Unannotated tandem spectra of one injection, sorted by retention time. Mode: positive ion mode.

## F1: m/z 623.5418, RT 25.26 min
607.190:999
550.404:818
549.383:596
567.332:346
369.181:313
606.155:244
568.003:239
565.625:237
370.301:192
351.302:145
311.228:140
588.297:136
547.163:131
534.140:126
565.112:105
488.547:101
568.639:98
341.287:85
522.168:72
564.244:69
552.232:68
218.965:67
474.533:63
536.510:52
335.030:50
437.312:47
502.122:46
503.138:46
546.064:45
237.130:42
592.225:39
589.266:37
609.307:35
312.117:35
347.287:33
556.812:33

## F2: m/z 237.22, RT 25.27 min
219.147:999
134.997:280
123.034:241
121.000:172
149.016:127
137.061:123
163.073:108
80.962:107
95.011:83
108.927:79
176.987:71
96.921:66
111.092:59
153.013:58
82.932:36
139.056:29
107.017:27
125.077:20

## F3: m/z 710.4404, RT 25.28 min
692.226:999
382.095:706
308.130:110
691.485:98
311.343:41
662.245:35
619.270:31
352.255:25
304.225:23
588.538:22
619.914:20

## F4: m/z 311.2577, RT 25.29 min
238.164:999
220.142:699
135.985:439
135.043:320
237.171:278
121.004:263
149.998:256
164.172:212
149.163:173
219.199:152
256.259:149
124.030:140
123.096:126
163.136:120
122.134:118
107.062:107
93.002:100
96.946:96
95.055:95
98.040:90
109.014:76
136.966:73
109.921:71
138.820:69
302.949:67
107.951:60
270.742:57
138.062:56
294.276:53
111.883:53
125.015:50
96.058:45
167.195:44
140.097:39
126.096:36
92.065:34

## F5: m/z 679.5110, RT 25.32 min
619.254:999
661.527:992
443.375:522
299.275:521
559.453:477
501.743:470
528.344:421
425.206:373
515.442:315
435.168:303
679.509:285
642.647:274
378.301:221
212.972:220
352.176:218
660.770:213
568.165:200
409.169:198
311.205:194
621.582:186
662.268:181
266.168:177
637.590:176
604.055:173
305.180:163
581.334:162
531.802:159
309.171:144
531.278:120
563.119:120
555.111:117
605.292:116
517.174:109
554.406:106
484.960:105
548.704:105

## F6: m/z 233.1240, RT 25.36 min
215.065:999
190.899:530
151.012:473
215.986:250
191.794:231
217.053:121
164.996:109
188.974:81
159.008:73
173.140:70
205.005:69
117.085:66
120.839:63
175.059:57
109.931:51
187.056:51
218.181:44
133.073:38
183.090:37
163.030:35
168.156:33
208.958:32
131.029:32
147.045:29
122.957:26

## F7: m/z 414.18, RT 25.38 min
369.141:999
397.183:394
301.090:392
396.290:327
368.064:230
367.237:216
188.820:103
372.336:86
332.243:85
372.970:82
281.268:69
271.303:51
287.264:49
356.436:48
371.181:47
161.094:45
251.316:32
395.257:31
171.102:30
251.915:26
283.968:26
255.040:25
200.821:24
358.742:24
333.327:23
358.203:21

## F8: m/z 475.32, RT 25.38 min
475.317:999
457.276:143
432.175:36
369.256:34
431.443:31
414.265:30
458.176:29
458.712:28
433.000:27
349.338:17
368.369:11
419.447:10
310.054:9
388.241:9
454.236:8
439.233:8
135.105:8
420.057:7
429.355:7
438.073:7
416.419:6
373.060:6
365.335:6
296.046:6
394.366:6
263.197:5
386.084:5
430.176:5

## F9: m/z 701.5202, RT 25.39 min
672.096:999
683.281:715
595.093:607
627.139:416
665.417:350
684.927:292
391.199:284
673.043:187
513.340:186
599.300:172
683.851:165
416.155:147
601.331:144
542.906:140
359.095:132
549.232:122
629.284:117
643.111:112
619.451:111
664.781:102
674.066:88
627.779:76
408.941:53
389.300:48
392.964:45
555.883:45
653.540:36
675.417:22

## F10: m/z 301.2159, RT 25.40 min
255.085:999
173.114:859
283.023:167
259.303:27

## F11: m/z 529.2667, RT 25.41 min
511.216:999
303.222:530
285.313:418
481.177:259
513.899:160
515.247:139
427.160:130
501.406:118
275.327:115
447.144:107
408.086:103
494.556:100
391.017:88
510.283:85
394.941:81
488.207:78
343.386:78
274.810:59
409.227:56
451.543:53
363.365:48
448.662:48
340.079:46
232.821:43
281.277:41
446.288:41
203.045:37
414.302:34
437.375:31
459.441:25
379.115:24
377.119:23
512.375:23
280.290:21
423.462:20

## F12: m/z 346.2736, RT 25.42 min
264.176:999
257.312:696
200.209:347
117.894:316
328.137:252
239.161:203
131.175:137
143.026:101
197.056:98
156.924:97
240.237:95
235.159:92
265.272:81
198.994:80
227.890:77
149.088:75
121.103:73
317.159:70
329.212:70
304.263:70
306.223:67
305.130:63
173.160:60
209.105:56
161.212:56
331.884:55
129.035:53
226.152:53
188.976:52
232.030:49
314.843:48
187.213:47
290.334:46
270.325:44
316.284:35
303.149:35

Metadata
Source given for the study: sea water
Instrument: TSQ Vantage (Thermo Scientific)
Sample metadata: material: surface seawater; method: reverse phase LC, TSQ Vantage SRM, ESI; setting: coastal bay, surface water
Study: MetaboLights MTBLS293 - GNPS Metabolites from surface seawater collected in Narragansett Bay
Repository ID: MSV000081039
